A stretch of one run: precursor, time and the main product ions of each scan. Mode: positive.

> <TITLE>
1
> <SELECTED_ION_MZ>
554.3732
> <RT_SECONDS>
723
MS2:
[554.3696:100]
[552.4281:5]
[552.3766:5]
[551.4164:5]
[551.3625:2]
[487.0787:2]
[451.3362:7]
[445.2846:2]
[423.0892:3]
[417.7469:2]
[371.2105:3]
[364.2553:3]
[348.9992:3]
[327.0476:3]
[312.9936:3]
[312.1563:3]
[309.9850:3]
[281.9364:3]
[237.0019:3]
[232.1416:4]
[226.9480:3]
[209.0785:3]
[188.1065:3]
[166.0921:4]
[145.9622:2]
[144.1121:2]
[135.0050:3]
[129.9883:13]
END

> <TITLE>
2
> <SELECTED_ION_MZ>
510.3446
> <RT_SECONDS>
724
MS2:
[510.3427:100]
[508.2666:2]
[507.3675:1]
[507.3290:2]
[492.2879:1]
[492.2355:1]
[470.3472:1]
[467.9463:1]
[445.0046:1]
[439.1983:1]
[395.9747:1]
[339.1535:2]
[336.2486:1]
[320.2581:1]
[317.1468:1]
[309.9860:1]
[305.9754:1]
[304.9769:4]
[283.1782:1]
[265.9636:6]
[257.1053:1]
[236.9867:2]
[226.9516:2]
[188.1010:1]
[129.9867:8]
[124.0888:2]
[99.1175:1]
[85.9982:1]
END

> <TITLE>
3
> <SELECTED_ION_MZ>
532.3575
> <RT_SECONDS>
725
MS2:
[532.3552:100]
[530.4039:5]
[529.3264:2]
[506.8718:3]
[497.8132:2]
[493.4570:2]
[466.3565:2]
[465.3598:4]
[429.1105:2]
[395.2265:2]
[369.1975:2]
[357.0286:2]
[327.0414:2]
[296.9979:2]
[265.9622:2]
[255.9332:2]
[250.9698:2]
[226.9523:9]
[221.0812:2]
[220.0249:2]
[219.0776:2]
[199.9734:2]
[188.1068:2]
[158.9642:7]
[123.0394:2]
[107.9654:2]
[90.9775:5]
[85.1019:2]
END

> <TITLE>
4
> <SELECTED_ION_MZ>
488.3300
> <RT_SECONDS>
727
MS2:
[488.3310:100]
[486.4250:2]
[486.3914:2]
[486.3521:2]
[486.3166:2]
[486.2533:2]
[486.1989:2]
[485.3768:2]
[485.3317:2]
[455.2914:2]
[423.3127:2]
[385.2490:2]
[356.2433:2]
[281.9205:2]
[270.9857:2]
[265.9602:3]
[246.9632:1]
[243.9465:2]
[236.9865:2]
[226.9525:4]
[210.1051:3]
[194.1947:2]
[178.0022:2]
[150.0852:1]
[129.9874:6]
[90.9781:2]
[85.9995:3]
[74.0976:1]
END

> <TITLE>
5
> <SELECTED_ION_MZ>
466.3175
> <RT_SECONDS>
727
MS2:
[466.3178:100]
[464.4203:3]
[464.2988:4]
[464.2091:3]
[463.3376:5]
[463.3005:4]
[463.2899:3]
[463.2791:5]
[401.0167:4]
[332.0042:4]
[320.2426:3]
[294.9655:3]
[265.9612:23]
[261.0301:6]
[253.1397:3]
[244.2310:3]
[238.1376:4]
[229.0030:3]
[226.9511:21]
[205.0805:3]
[197.9754:24]
[191.0649:4]
[160.9778:3]
[158.9634:11]
[135.0030:10]
[130.9997:3]
[129.9881:37]
[90.9766:9]
END

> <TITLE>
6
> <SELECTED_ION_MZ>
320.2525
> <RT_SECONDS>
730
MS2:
[320.2558:42]
[318.2412:100]
[129.9882:2]
END

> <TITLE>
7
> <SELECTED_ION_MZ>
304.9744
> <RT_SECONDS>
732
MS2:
[303.3097:18]
[303.2201:3]
[303.1779:6]
[303.1414:18]
[302.3054:39]
[302.2523:4]
[302.1489:6]
[288.1086:4]
[278.1609:3]
[261.8938:4]
[238.1275:5]
[238.1122:4]
[236.9857:8]
[212.2388:5]
[212.0921:3]
[192.9867:4]
[182.1223:3]
[151.9683:17]
[132.9870:8]
[130.9902:5]
[129.9881:100]
[111.0448:3]
[95.0499:3]
[90.9773:4]
[88.0759:3]
[87.0023:6]
[85.9976:23]
[62.9805:6]
END

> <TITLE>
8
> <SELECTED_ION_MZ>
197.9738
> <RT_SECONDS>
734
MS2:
[196.2040:3]
[196.1732:2]
[195.1186:4]
[182.1438:2]
[182.0602:3]
[181.1660:2]
[173.0775:5]
[170.9813:3]
[159.1471:3]
[157.0214:2]
[155.0258:4]
[143.9572:3]
[131.9936:5]
[130.9905:3]
[129.9873:57]
[119.0741:2]
[116.1045:5]
[111.0914:4]
[100.0744:3]
[98.0609:9]
[95.0601:5]
[92.0553:4]
[90.9770:10]
[88.0763:3]
[86.9992:3]
[85.9978:100]
[67.0533:3]
[62.9823:6]
END

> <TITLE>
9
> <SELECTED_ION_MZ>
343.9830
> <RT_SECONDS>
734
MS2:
[342.2681:7]
[342.2380:10]
[342.2144:6]
[341.2642:34]
[341.2125:7]
[341.1862:9]
[323.1644:5]
[301.1439:5]
[282.2828:6]
[275.0065:7]
[274.1641:5]
[272.9709:5]
[236.9847:29]
[236.1628:6]
[210.9565:5]
[208.1309:5]
[193.1159:5]
[169.9788:8]
[152.9748:5]
[151.9692:6]
[133.0868:5]
[129.9875:100]
[119.0849:6]
[107.9658:7]
[90.9754:6]
[85.9971:9]
[85.0886:5]
[62.9830:5]
END

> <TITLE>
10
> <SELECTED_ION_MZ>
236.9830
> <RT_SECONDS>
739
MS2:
[235.2221:10]
[235.1430:5]
[235.0948:14]
[234.2074:6]
[234.1795:7]
[234.1330:5]
[194.1065:7]
[192.1054:7]
[180.1410:5]
[179.1809:10]
[178.1606:7]
[178.1003:6]
[176.0863:7]
[168.1004:6]
[166.0823:6]
[156.0795:8]
[154.1037:5]
[153.0954:7]
[151.9694:15]
[150.1243:6]
[148.0888:5]
[129.9888:100]
[124.0889:5]
[124.0586:7]
[110.0504:7]
[85.9979:75]
[74.1002:8]
[71.9811:8]
END

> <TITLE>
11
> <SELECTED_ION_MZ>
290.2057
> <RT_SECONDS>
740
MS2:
[290.2086:100]
[288.2886:5]
[288.1551:18]
[287.1411:12]
[279.0440:4]
[275.1782:6]
[275.1302:6]
[265.8962:7]
[227.2007:4]
[221.0748:11]
[215.1267:4]
[210.1128:4]
[205.1425:5]
[204.0606:6]
[198.0454:5]
[187.0974:5]
[185.1111:8]
[179.0680:4]
[176.9951:5]
[158.9635:14]
[154.0660:6]
[134.9983:5]
[129.9876:7]
[99.0811:4]
[91.0557:4]
[90.9884:4]
[90.9764:16]
[85.9990:5]
END

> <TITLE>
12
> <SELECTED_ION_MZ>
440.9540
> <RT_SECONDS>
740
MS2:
[439.3345:11]
[439.3029:10]
[439.2282:8]
[439.1955:7]
[438.2885:10]
[438.1926:11]
[376.9885:7]
[375.2075:8]
[373.2296:8]
[372.1660:12]
[371.1640:18]
[334.2282:8]
[332.2118:10]
[327.2149:7]
[305.9808:9]
[304.9739:55]
[267.0613:8]
[266.9658:7]
[265.9615:79]
[237.9842:10]
[236.9863:30]
[236.9029:7]
[158.9651:17]
[135.0030:13]
[129.9880:100]
[107.9667:10]
[90.9770:20]
[85.9992:7]
END

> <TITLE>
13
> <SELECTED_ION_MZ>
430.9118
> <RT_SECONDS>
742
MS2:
[429.3599:6]
[429.3164:26]
[429.2607:2]
[428.3506:3]
[428.2452:4]
[366.9856:2]
[361.2296:2]
[351.2482:2]
[343.9802:2]
[323.1215:3]
[319.2491:4]
[311.3001:2]
[265.9631:10]
[255.9558:2]
[255.9368:3]
[236.9830:2]
[226.9513:100]
[218.1509:2]
[218.0630:2]
[197.9748:13]
[191.0704:2]
[158.9656:11]
[135.1187:2]
[135.0041:4]
[130.9902:2]
[129.9898:11]
[90.9803:4]
[85.9973:4]
END

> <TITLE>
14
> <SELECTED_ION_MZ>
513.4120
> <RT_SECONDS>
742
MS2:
[513.4114:100]
[511.3972:9]
[511.3593:5]
[510.4166:6]
[451.0951:4]
[446.8981:4]
[445.3073:4]
[444.2277:4]
[429.9733:4]
[401.0728:3]
[379.9191:8]
[348.9927:3]
[343.9812:9]
[310.0598:4]
[309.9895:38]
[307.9632:4]
[270.9768:20]
[267.9665:4]
[265.9614:6]
[259.1125:4]
[243.9426:8]
[236.9892:6]
[236.0633:4]
[216.9232:4]
[200.9692:3]
[200.9518:6]
[135.0010:13]
[129.9876:9]
END

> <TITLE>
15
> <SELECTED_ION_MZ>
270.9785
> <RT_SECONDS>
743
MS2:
[269.1539:4]
[268.2826:4]
[256.2607:7]
[256.1266:3]
[255.2539:4]
[255.1184:3]
[254.2469:14]
[242.2513:3]
[240.1240:4]
[233.2269:3]
[231.1245:4]
[230.2450:3]
[204.0694:5]
[162.9981:4]
[148.0859:4]
[136.0096:3]
[135.1148:3]
[135.0031:100]
[134.0194:3]
[129.9875:4]
[111.1183:3]
[109.0616:3]
[106.0857:6]
[100.0745:3]
[88.0754:4]
[87.0000:3]
[83.0839:3]
[69.0682:5]
END

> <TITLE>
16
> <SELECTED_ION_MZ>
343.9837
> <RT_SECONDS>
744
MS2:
[342.2765:10]
[342.2433:8]
[341.2668:32]
[341.2387:14]
[341.2121:15]
[341.1162:11]
[301.0775:13]
[285.1978:7]
[275.0112:7]
[258.9675:9]
[240.0346:7]
[239.0901:11]
[236.9848:11]
[235.1566:7]
[229.0843:8]
[211.2025:8]
[197.0811:7]
[169.0489:9]
[151.9829:8]
[151.9686:11]
[140.0672:7]
[135.0038:8]
[133.0773:10]
[133.0642:15]
[129.9874:100]
[119.0127:7]
[107.9648:10]
[85.9983:9]
END

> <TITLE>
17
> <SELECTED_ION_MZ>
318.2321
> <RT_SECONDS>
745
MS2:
[316.2621:8]
[316.2260:100]
[316.1767:16]
[315.2147:27]
[315.1781:22]
[315.1187:12]
[236.9851:7]
[232.0926:8]
[129.9884:22]
[90.9763:10]
[80.9477:10]
END

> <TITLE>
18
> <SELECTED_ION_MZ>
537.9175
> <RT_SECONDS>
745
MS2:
[536.4028:6]
[535.4890:4]
[535.3929:10]
[535.3590:9]
[497.3746:7]
[401.9367:12]
[399.2124:4]
[365.0356:4]
[358.0911:4]
[338.0197:4]
[337.9818:5]
[336.9215:4]
[336.2485:7]
[331.3186:4]
[304.9738:27]
[295.9726:5]
[285.0492:4]
[266.9638:6]
[265.9618:100]
[247.9720:5]
[243.9582:5]
[236.9851:10]
[235.1867:4]
[226.9523:29]
[208.9610:5]
[158.9628:9]
[129.9884:13]
[90.9788:4]
END

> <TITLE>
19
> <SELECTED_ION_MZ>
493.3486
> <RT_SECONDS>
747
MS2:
[493.3458:23]
[491.4272:56]
[491.3381:19]
[490.4001:21]
[490.3350:29]
[357.2614:19]
[357.2157:29]
[338.2662:21]
[321.9615:22]
[320.2535:37]
[318.2373:46]
[301.2561:30]
[294.9380:22]
[260.0957:20]
[228.0455:26]
[180.0999:28]
[175.0170:19]
[170.0292:18]
[165.1620:39]
[158.9648:65]
[151.9699:26]
[151.1465:24]
[150.9776:18]
[135.0037:54]
[129.9893:100]
[125.0946:20]
[120.9896:19]
[97.0751:19]
END

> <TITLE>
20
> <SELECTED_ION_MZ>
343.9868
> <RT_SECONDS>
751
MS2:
[342.2701:10]
[342.1523:6]
[341.2669:39]
[341.2106:6]
[324.1370:7]
[323.1504:6]
[302.2432:6]
[301.0785:6]
[299.1983:6]
[284.3148:6]
[283.2883:6]
[282.2771:6]
[261.8951:8]
[258.9698:7]
[257.0875:7]
[254.2515:6]
[236.9858:24]
[236.1441:7]
[232.0902:6]
[211.2182:6]
[205.0828:13]
[172.9852:7]
[170.0563:6]
[151.9692:23]
[133.0667:7]
[129.9879:100]
[107.9658:19]
[85.9976:19]
END

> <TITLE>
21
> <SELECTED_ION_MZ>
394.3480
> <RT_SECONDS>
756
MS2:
[394.3456:100]
[392.1924:6]
[369.1513:4]
[324.3237:4]
[324.2445:5]
[322.2555:6]
[302.2610:5]
[292.2682:4]
[288.1561:6]
[226.9516:19]
[221.9716:5]
[221.0748:5]
[219.0919:4]
[204.0655:4]
[192.1096:4]
[191.0617:5]
[190.0208:4]
[189.0491:4]
[187.0369:4]
[158.9625:8]
[149.0206:6]
[134.1000:8]
[132.9878:4]
[129.9870:7]
[119.0828:4]
[106.0652:5]
[90.9774:51]
[83.0841:5]
END

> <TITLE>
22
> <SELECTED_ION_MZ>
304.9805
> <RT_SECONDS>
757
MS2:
[303.3088:16]
[303.1751:5]
[303.1513:7]
[303.1154:3]
[302.3052:53]
[302.2511:3]
[302.1624:5]
[288.1980:3]
[279.9505:4]
[275.1122:4]
[246.2416:3]
[239.9015:3]
[238.1876:3]
[236.9872:9]
[213.2407:3]
[212.2342:5]
[197.9914:4]
[170.0293:4]
[167.0313:3]
[151.9682:6]
[148.0016:3]
[135.0040:3]
[129.9880:100]
[112.0940:3]
[91.0525:5]
[90.9758:6]
[85.9975:14]
[73.0281:3]
END

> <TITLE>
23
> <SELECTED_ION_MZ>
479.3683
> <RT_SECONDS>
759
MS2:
[479.3708:94]
[477.4334:23]
[477.3711:38]
[477.3329:28]
[477.2938:21]
[477.2688:21]
[476.9873:24]
[409.1762:36]
[409.0778:25]
[394.1649:23]
[371.1653:38]
[345.2043:23]
[343.9862:54]
[305.2589:21]
[304.9720:100]
[304.2242:19]
[294.8861:19]
[265.9641:47]
[249.1661:22]
[243.9437:25]
[236.9875:38]
[227.9607:23]
[175.9550:60]
[173.0810:19]
[135.0019:25]
[129.9880:46]
[122.9843:21]
[64.9785:36]
END

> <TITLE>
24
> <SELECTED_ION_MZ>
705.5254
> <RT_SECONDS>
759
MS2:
[705.5261:100]
[702.5153:7]
[672.4315:4]
[528.9205:5]
[525.0125:4]
[516.0071:4]
[500.9889:4]
[500.0257:5]
[498.8856:5]
[464.2589:5]
[439.7984:5]
[431.8933:5]
[430.9150:14]
[403.9388:5]
[401.9285:7]
[399.9295:5]
[362.9271:7]
[344.0041:4]
[336.9179:5]
[332.2358:4]
[324.8925:6]
[304.9750:14]
[287.1452:6]
[265.9621:20]
[236.9829:6]
[227.9543:6]
[226.9503:11]
[197.9761:15]
END

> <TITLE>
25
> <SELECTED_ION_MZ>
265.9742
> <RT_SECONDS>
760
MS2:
[264.2281:2]
[264.1988:5]
[264.1244:2]
[249.2237:2]
[233.2248:2]
[206.1375:2]
[182.9643:3]
[162.0197:2]
[150.0654:2]
[132.9860:3]
[130.9866:5]
[129.9870:100]
[128.1419:2]
[121.1009:2]
[97.1005:3]
[90.9773:20]
[86.9998:3]
[85.9979:33]
END

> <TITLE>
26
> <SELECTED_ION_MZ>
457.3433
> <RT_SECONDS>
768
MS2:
[457.3475:91]
[455.3392:28]
[331.1326:19]
[320.2605:35]
[319.2754:29]
[318.2376:29]
[304.9670:25]
[291.1201:23]
[263.1400:21]
[255.2344:19]
[247.0885:20]
[243.2131:21]
[236.9885:23]
[235.0905:24]
[233.0963:32]
[226.9539:19]
[218.0773:23]
[217.0871:20]
[200.9718:18]
[195.1181:28]
[161.0479:19]
[158.9680:18]
[135.0037:30]
[134.0248:19]
[129.9885:100]
[120.9658:52]
[85.9975:20]
[81.0678:26]
END

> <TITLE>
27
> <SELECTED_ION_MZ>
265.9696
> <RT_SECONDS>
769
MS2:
[264.1956:6]
[264.1297:3]
[263.1800:5]
[248.2073:4]
[207.1365:3]
[201.0739:3]
[197.9908:4]
[196.0934:3]
[180.0982:3]
[179.9746:3]
[179.0814:3]
[158.9787:3]
[158.9635:3]
[155.1528:3]
[152.9928:3]
[135.1177:4]
[135.1033:3]
[134.0951:3]
[133.9794:3]
[132.9884:5]
[131.9907:4]
[130.9908:5]
[129.9882:100]
[90.9776:18]
[89.9938:3]
[85.9982:42]
[83.0854:3]
[81.0705:3]
END

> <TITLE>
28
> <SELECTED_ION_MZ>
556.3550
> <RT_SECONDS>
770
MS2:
[554.3193:3]
[553.3787:3]
[553.2759:6]
[530.8142:3]
[525.3463:4]
[516.3849:3]
[498.3831:3]
[453.1877:4]
[451.3698:5]
[450.3636:23]
[449.3608:100]
[413.0908:3]
[394.1878:3]
[391.7842:4]
[389.1867:3]
[334.2299:4]
[334.1952:4]
[318.2448:4]
[308.2238:4]
[265.0480:4]
[264.1059:4]
[147.9962:3]
[132.9843:4]
[130.9904:5]
[129.9887:57]
[106.9654:3]
[90.0630:4]
[85.9973:13]
END

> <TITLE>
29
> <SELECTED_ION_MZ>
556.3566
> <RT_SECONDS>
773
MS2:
[554.4191:3]
[554.3726:11]
[554.3032:2]
[553.8925:5]
[553.4733:2]
[553.2618:4]
[513.3558:3]
[494.2502:2]
[490.3151:3]
[451.4378:2]
[450.3640:38]
[449.3593:100]
[363.2304:3]
[351.2607:2]
[337.2346:8]
[320.2524:3]
[285.9794:2]
[257.1487:3]
[210.1108:2]
[158.0834:3]
[147.9995:4]
[135.0020:2]
[132.1053:2]
[129.9883:46]
[85.9983:28]
[64.9780:3]
END

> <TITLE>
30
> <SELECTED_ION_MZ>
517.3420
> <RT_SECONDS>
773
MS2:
[515.3500:3]
[515.3190:3]
[514.3297:3]
[474.3577:2]
[451.3881:3]
[451.3639:6]
[450.3655:30]
[449.3590:100]
[349.2067:2]
[337.2309:6]
[286.0972:2]
[129.9888:3]
[90.9765:22]
END

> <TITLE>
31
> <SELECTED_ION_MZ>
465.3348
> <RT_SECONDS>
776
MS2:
[465.3329:90]
[463.4026:43]
[463.3414:27]
[463.3021:34]
[463.2580:32]
[463.2112:16]
[462.4081:14]
[450.3905:14]
[445.4022:15]
[422.9549:20]
[397.2695:24]
[397.0836:15]
[385.2928:22]
[382.0367:20]
[294.9410:17]
[293.1332:17]
[290.2050:16]
[290.1503:19]
[265.9646:40]
[232.0902:19]
[226.9522:54]
[223.0987:19]
[219.9418:19]
[210.1525:22]
[195.1161:20]
[158.9640:19]
[129.9879:100]
[101.0691:25]
END

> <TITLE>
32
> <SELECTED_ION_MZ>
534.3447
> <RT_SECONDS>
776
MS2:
[532.4585:8]
[532.3942:16]
[532.3502:16]
[531.4805:15]
[531.3864:28]
[531.3571:18]
[531.3174:7]
[497.2619:8]
[451.3688:8]
[450.3635:37]
[449.3566:100]
[442.7910:10]
[399.1934:9]
[363.2487:11]
[337.2383:8]
[320.2667:11]
[318.2368:8]
[299.1266:9]
[236.9847:10]
[235.0817:10]
[228.9525:11]
[218.0727:10]
[175.0764:8]
[133.0851:8]
[129.9874:16]
[107.9680:46]
[90.9792:7]
[86.0137:7]
END

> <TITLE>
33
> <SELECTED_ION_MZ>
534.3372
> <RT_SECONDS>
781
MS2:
[532.4465:13]
[532.3884:43]
[532.3292:11]
[531.3856:100]
[451.3601:11]
[450.3637:34]
[449.4008:10]
[449.3591:84]
[441.2152:11]
[401.2200:12]
[362.0544:10]
[338.2402:15]
[337.2339:21]
[334.2384:9]
[329.1582:9]
[328.1938:11]
[315.0851:12]
[296.3282:10]
[226.9475:17]
[225.0714:10]
[222.8376:14]
[197.9764:39]
[189.0515:11]
[158.9649:24]
[129.9879:28]
[107.9660:46]
[95.0887:12]
[90.9769:17]
END

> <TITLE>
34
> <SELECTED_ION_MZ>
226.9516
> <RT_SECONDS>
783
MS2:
[189.1139:5]
[187.1113:8]
[182.0703:5]
[173.0819:4]
[172.9874:8]
[163.0376:6]
[161.0995:5]
[158.1106:6]
[157.0840:6]
[148.0873:18]
[147.0896:5]
[132.0564:6]
[128.1441:4]
[121.0679:5]
[120.0819:5]
[108.9854:6]
[107.0624:5]
[91.9727:6]
[91.0559:7]
[90.9775:100]
[88.0742:10]
[86.0696:7]
[72.0887:6]
[69.0735:6]
[66.0347:5]
[64.9815:6]
[64.9266:6]
[62.9289:7]
END

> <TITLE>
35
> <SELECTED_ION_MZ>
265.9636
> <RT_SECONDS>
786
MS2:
[243.9242:19]
[232.8644:24]
[226.1492:17]
[222.8480:17]
[220.9033:24]
[219.1749:32]
[219.0492:18]
[209.0108:17]
[207.1243:64]
[204.0270:17]
[203.8970:21]
[202.8964:96]
[200.9014:18]
[192.8535:16]
[185.8857:52]
[184.8848:100]
[180.9746:18]
[178.8929:18]
[175.8686:19]
[165.1118:30]
[163.0948:16]
[156.8939:19]
[138.9803:30]
[129.9882:60]
[96.9217:16]
[90.9772:42]
[85.9989:39]
[59.0612:18]
END

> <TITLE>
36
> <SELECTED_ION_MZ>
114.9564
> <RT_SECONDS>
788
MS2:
[100.9447:7]
[90.9493:2]
[87.0032:2]
[81.9376:2]
[80.9961:2]
[79.9959:3]
[76.9320:5]
[74.9373:18]
[73.9293:8]
[72.9372:100]
[71.9535:2]
[71.9292:12]
[70.9586:2]
[67.9342:3]
[61.9285:3]
[59.9300:16]
[57.9356:14]
[55.9352:5]
END

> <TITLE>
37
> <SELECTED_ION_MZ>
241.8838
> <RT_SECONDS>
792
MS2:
[208.8816:9]
[200.8686:37]
[190.8731:22]
[174.9009:8]
[173.8699:6]
[159.9704:6]
[156.8903:13]
[155.9743:6]
[142.9787:5]
[141.9611:5]
[128.9504:7]
[116.9244:5]
[115.9611:5]
[114.9842:11]
[114.9562:5]
[113.9641:8]
[101.9501:5]
[100.9430:5]
[97.9694:34]
[96.9391:5]
[84.9602:17]
[73.9370:8]
[72.9374:100]
[71.9292:7]
[70.9414:11]
[69.9325:5]
[67.9354:6]
[56.9341:5]
END

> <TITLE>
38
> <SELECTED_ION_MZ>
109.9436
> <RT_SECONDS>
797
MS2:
[109.9460:6]
[101.9496:5]
[100.9583:3]
[100.9419:6]
[99.9502:4]
[98.9799:4]
[97.9402:3]
[90.9497:4]
[87.0026:7]
[83.9976:4]
[81.9370:13]
[77.9997:6]
[77.9438:3]
[74.9373:2]
[73.9375:2]
[72.9651:4]
[72.9373:100]
[71.9507:2]
[71.9304:30]
[70.9569:8]
[70.9414:9]
[68.9927:5]
[67.9368:4]
[60.9849:4]
[57.9349:6]
[56.9356:4]
[55.9349:17]
END

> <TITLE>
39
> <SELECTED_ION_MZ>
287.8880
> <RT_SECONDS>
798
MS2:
[237.8821:20]
[232.8603:16]
[228.8652:23]
[222.8619:25]
[220.8886:23]
[204.8513:27]
[203.8581:21]
[201.8674:28]
[200.8681:37]
[199.9443:17]
[196.9208:18]
[194.8675:18]
[193.8608:30]
[190.8720:84]
[184.8629:19]
[174.8971:26]
[172.8636:52]
[161.8684:19]
[160.9541:26]
[146.9719:19]
[143.8625:24]
[102.9464:20]
[100.9320:21]
[98.9748:16]
[97.9950:19]
[97.9696:30]
[84.9596:100]
[72.9371:41]
END

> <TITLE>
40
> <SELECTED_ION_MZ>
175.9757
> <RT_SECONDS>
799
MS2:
[155.9735:7]
[135.9447:6]
[128.9376:8]
[119.9383:8]
[116.9625:10]
[116.9293:6]
[113.9645:13]
[100.9451:9]
[100.9314:6]
[98.9746:9]
[96.9381:17]
[94.8990:13]
[92.9012:56]
[90.9039:21]
[89.9407:7]
[84.9599:26]
[80.9934:10]
[74.9343:17]
[72.9369:100]
[71.9287:58]
[70.9579:12]
[70.9419:6]
[70.0672:8]
[68.9427:14]
[67.9346:8]
[60.9582:10]
[56.9422:7]
[55.9340:28]
END

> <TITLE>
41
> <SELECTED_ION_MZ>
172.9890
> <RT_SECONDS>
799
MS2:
[160.9097:6]
[142.9537:5]
[133.9276:5]
[131.9312:12]
[130.9683:7]
[117.9357:6]
[115.9596:9]
[113.9623:7]
[96.9401:6]
[92.9008:35]
[90.9769:7]
[90.9041:83]
[89.9399:20]
[88.9814:7]
[88.9350:5]
[88.0153:5]
[84.9596:32]
[84.9387:6]
[74.9325:6]
[72.9374:100]
[71.9534:5]
[71.9296:43]
[70.9593:12]
[70.9435:11]
[69.9354:8]
[57.9353:7]
[56.9658:6]
[55.9349:18]
END

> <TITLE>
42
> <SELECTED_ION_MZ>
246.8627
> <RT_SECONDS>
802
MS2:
[190.8718:18]
[150.9700:19]
[146.9742:24]
[145.9307:28]
[144.9257:19]
[142.9432:59]
[132.9587:25]
[130.9460:26]
[128.9398:56]
[118.9436:100]
[117.9351:38]
[116.9260:25]
[115.9569:27]
[114.9829:29]
[113.9639:42]
[102.9484:37]
[100.9685:20]
[100.9325:37]
[97.9909:21]
[97.9693:26]
[89.9391:35]
[84.9603:45]
[74.9527:37]
[73.9447:24]
[72.9359:42]
[71.9295:28]
[70.9579:26]
[55.9347:45]
END

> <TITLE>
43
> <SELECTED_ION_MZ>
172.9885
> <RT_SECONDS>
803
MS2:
[161.9490:26]
[149.9421:31]
[147.9710:37]
[142.9524:24]
[133.9271:27]
[132.9586:21]
[131.9299:99]
[131.0145:18]
[131.0012:26]
[130.9778:25]
[128.9555:19]
[126.9668:41]
[117.9340:25]
[115.9594:18]
[113.9642:49]
[112.9558:39]
[102.9478:52]
[100.9321:20]
[96.9378:17]
[92.9006:21]
[90.9465:17]
[90.9037:74]
[89.9408:21]
[84.9600:100]
[72.9374:87]
[71.9300:24]
[70.9577:20]
[55.9353:18]
END

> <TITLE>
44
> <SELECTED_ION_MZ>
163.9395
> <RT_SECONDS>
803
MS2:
[156.9457:6]
[141.9625:7]
[139.9664:5]
[139.0335:7]
[133.9662:6]
[130.9980:5]
[128.9514:7]
[125.9877:10]
[124.9562:5]
[123.0211:9]
[118.9441:7]
[117.9383:5]
[116.9634:8]
[113.9644:5]
[113.9416:6]
[112.9555:6]
[104.0100:6]
[103.9613:5]
[99.0286:5]
[99.0047:5]
[97.9692:5]
[93.9750:5]
[92.9515:8]
[84.9604:100]
[80.9912:8]
[72.9378:19]
[71.9282:6]
[70.9557:8]
END

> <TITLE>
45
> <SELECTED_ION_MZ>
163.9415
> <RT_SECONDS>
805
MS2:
[161.9555:7]
[152.9615:7]
[141.0306:21]
[139.0358:8]
[139.0043:8]
[138.0170:7]
[131.9889:6]
[130.9761:7]
[125.9857:36]
[122.0205:8]
[121.0228:8]
[120.9945:10]
[118.9427:10]
[114.9351:11]
[113.9641:22]
[112.9654:10]
[110.9554:7]
[108.9874:15]
[104.0094:8]
[100.9701:7]
[98.9748:6]
[84.9603:100]
[80.9914:7]
[72.9357:14]
[71.9291:9]
[71.0496:8]
[68.9422:9]
[62.9788:7]
END

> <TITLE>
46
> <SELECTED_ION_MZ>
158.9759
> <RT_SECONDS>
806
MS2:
[141.9692:2]
[128.9504:5]
[118.9424:4]
[114.9831:3]
[113.9639:3]
[112.9574:2]
[102.9455:2]
[100.9427:9]
[98.9764:9]
[90.9478:5]
[89.9402:8]
[84.9602:5]
[83.9309:8]
[80.9946:2]
[74.9515:2]
[74.9327:11]
[73.9360:3]
[72.9370:100]
[71.9514:5]
[71.9292:28]
[70.9578:12]
[69.9340:3]
[67.9355:4]
[63.0031:3]
[60.9865:2]
[56.9420:6]
[55.9336:14]
END

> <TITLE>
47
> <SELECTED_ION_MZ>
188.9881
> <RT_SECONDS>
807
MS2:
[164.9843:11]
[163.9407:50]
[148.9465:10]
[145.9304:68]
[142.9431:10]
[141.9587:26]
[135.9452:15]
[128.9508:100]
[118.9678:11]
[118.9434:65]
[117.9584:14]
[117.9349:62]
[116.9517:23]
[116.9296:10]
[113.9641:23]
[112.9567:12]
[105.9351:61]
[102.9481:15]
[100.9324:72]
[97.9696:46]
[90.9485:13]
[89.9401:21]
[84.9601:11]
[74.9525:23]
[73.9447:24]
[72.9370:39]
[71.9294:20]
[55.9351:16]
END

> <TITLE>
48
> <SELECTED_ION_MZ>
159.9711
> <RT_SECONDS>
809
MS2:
[145.9417:15]
[141.9691:19]
[135.9446:9]
[132.9945:9]
[131.9745:10]
[128.9514:70]
[121.0233:8]
[117.9351:63]
[116.9733:12]
[116.9270:10]
[115.9781:19]
[115.9614:10]
[114.9849:45]
[113.9644:21]
[106.9914:11]
[100.9448:12]
[100.9321:15]
[98.9747:26]
[97.9688:16]
[90.9475:16]
[89.9408:24]
[84.9593:20]
[72.9864:17]
[72.9369:100]
[71.9302:32]
[70.9579:39]
[56.9420:9]
[55.9342:40]
END

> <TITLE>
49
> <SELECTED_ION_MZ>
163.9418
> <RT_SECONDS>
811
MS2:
[152.9616:22]
[148.9658:7]
[145.9644:7]
[142.9693:9]
[141.9455:7]
[139.0269:7]
[138.1051:7]
[125.9908:7]
[124.9581:11]
[123.0415:8]
[123.0200:10]
[121.9785:7]
[121.0236:10]
[120.9884:7]
[112.0057:9]
[102.9524:7]
[100.9688:10]
[100.9331:13]
[97.9685:15]
[97.9512:8]
[94.9890:7]
[88.9303:7]
[84.9600:100]
[82.9910:8]
[80.9948:9]
[78.9838:16]
[72.9366:10]
[71.9285:12]
END

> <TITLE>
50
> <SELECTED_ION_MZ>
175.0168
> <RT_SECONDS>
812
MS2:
[163.9497:21]
[160.9104:16]
[159.9681:16]
[135.9451:37]
[134.9711:14]
[133.9280:44]
[132.9618:20]
[132.0050:26]
[131.9302:100]
[131.0019:24]
[130.9778:20]
[130.9607:16]
[117.9357:35]
[116.9772:16]
[113.9635:34]
[112.9570:19]
[102.9489:15]
[100.9527:15]
[98.9756:14]
[92.9018:26]
[90.9044:66]
[84.9602:58]
[74.9512:14]
[72.9377:33]
[71.9294:52]
[68.9435:14]
[56.9644:21]
[55.9345:17]
END

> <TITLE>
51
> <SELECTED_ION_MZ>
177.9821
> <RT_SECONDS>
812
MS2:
[164.9845:34]
[158.9673:35]
[145.9411:31]
[140.9519:100]
[139.9638:32]
[135.9660:33]
[135.9453:36]
[131.0018:97]
[130.9455:35]
[128.9659:37]
[121.0271:35]
[119.0492:32]
[114.9843:31]
[113.9647:41]
[112.9913:41]
[111.9686:42]
[102.9471:73]
[100.9447:35]
[98.9757:51]
[98.9372:35]
[97.9696:54]
[96.9389:49]
[95.9757:75]
[84.9608:38]
[80.9919:54]
[72.9367:90]
[71.9287:72]
[55.9348:49]
END

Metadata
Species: Penicillium camemberti
Acquired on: impact
Preparation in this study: Fungi grown alone on cheese curd agar; UPLC C18 gradient 10-100% acetonitrile over 12 min, held at 100% for 2 min; MS2 on qTOF (Bruker impact).
Sample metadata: strain: SAM3; medium: cheese curd agar; treatment: monoculture (no partner)
Title: Fungi IKproject pooledbiologicalreplicates MS2
Accession: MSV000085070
